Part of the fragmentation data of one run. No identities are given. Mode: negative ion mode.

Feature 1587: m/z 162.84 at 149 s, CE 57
# >25%
162.84
# <25%
69.80 90.11 104.94

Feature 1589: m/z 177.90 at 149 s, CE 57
# >25%
177.90
# <25%
64.63 66.47 70.09 86.04 87.79 88.25 98.05 99.92 112.97 141.35

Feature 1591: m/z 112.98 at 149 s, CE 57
# >25%
68.99
# <25%
112.98

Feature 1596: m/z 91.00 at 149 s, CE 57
# >25%
55.94 90.93

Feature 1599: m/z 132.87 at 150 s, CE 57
# >25%
132.87
# <25%
52.34 81.28 84.03 100.87 109.77 115.92

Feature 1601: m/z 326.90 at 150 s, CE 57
# >25%
50.07 62.58 63.26 93.77 102.95 119.75 119.94 146.43 146.94 257.42 286.37 311.57 326.80

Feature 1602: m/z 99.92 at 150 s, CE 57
# >25%
99.92
# <25%
66.66 69.36

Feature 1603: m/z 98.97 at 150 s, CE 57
# >25%
78.96 96.98 98.97
# <25%
98.80

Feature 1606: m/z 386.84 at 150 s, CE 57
# >25%
56.54 62.85 71.43 175.75 229.37 314.21

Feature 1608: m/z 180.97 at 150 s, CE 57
# >25%
92.92 136.91
# <25%
57.97 68.99 80.02 81.82 90.27 112.98 131.24 134.43

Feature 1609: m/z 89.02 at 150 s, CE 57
# >25%
58.59

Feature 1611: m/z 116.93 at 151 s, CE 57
# >25%
99.92 116.93
# <25%
116.91 116.95

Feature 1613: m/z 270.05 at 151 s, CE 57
# >25%
76.15 93.57 131.67 144.66 149.90 154.11 180.06 242.06

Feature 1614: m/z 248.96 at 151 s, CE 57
# >25%
112.98
# <25%
65.66 69.13 112.00 155.40

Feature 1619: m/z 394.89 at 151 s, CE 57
# >25%
57.77 67.82 75.71 86.74 102.95 104.94 155.86 190.93 307.06

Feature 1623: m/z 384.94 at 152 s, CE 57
# >25%
112.98
# <25%
54.57 55.08 104.93 148.35 180.97 266.51

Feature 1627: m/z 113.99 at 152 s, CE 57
# >25%
97.93 113.93
# <25%
58.93 76.20 84.79 87.26 89.61 104.95

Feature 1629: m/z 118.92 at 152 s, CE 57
# >25%
118.92
# <25%
93.93 95.86 99.93 101.92

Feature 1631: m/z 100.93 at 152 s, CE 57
# >25%
99.92
# <25%
99.95 100.93 100.93 100.97

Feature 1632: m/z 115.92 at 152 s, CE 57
# >25%
99.92 115.92

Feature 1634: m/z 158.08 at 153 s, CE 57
# >25%
71.95 88.63 102.76 158.08

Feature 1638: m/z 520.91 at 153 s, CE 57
# >25%
70.29 90.09 103.16 112.98 130.02 171.97 221.10 498.26

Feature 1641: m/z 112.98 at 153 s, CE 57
# >25%
68.99
# <25%
112.98

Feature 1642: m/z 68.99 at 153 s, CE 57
# >25%
68.99
# <25%
52.02 52.85 53.90 53.90 56.36 58.19 58.29 59.05 59.50 60.06 60.43 60.47 60.61 60.79 60.81 60.88 62.66 63.86 66.12 68.72 69.10

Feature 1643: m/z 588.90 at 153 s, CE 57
# >25%
55.42 108.08 112.98 154.73 159.83 182.68 377.61

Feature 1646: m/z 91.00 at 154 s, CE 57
# >25%
72.19 81.62 87.64

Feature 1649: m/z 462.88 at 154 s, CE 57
# >25%
57.15 65.24 109.38 115.08 158.70 186.42 375.86

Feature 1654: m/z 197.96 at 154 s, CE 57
# >25%
61.99 68.99 103.98 112.98
# <25%
55.45 66.18 77.50 135.96 158.20 178.28

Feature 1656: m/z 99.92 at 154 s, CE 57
# >25%
99.92
# <25%
55.61 62.43 63.74 81.40

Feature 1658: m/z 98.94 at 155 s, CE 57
# >25%
66.76 84.86

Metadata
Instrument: Thermo Q Exactive HF hybrid Orbitrap
Run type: blank
Dataset: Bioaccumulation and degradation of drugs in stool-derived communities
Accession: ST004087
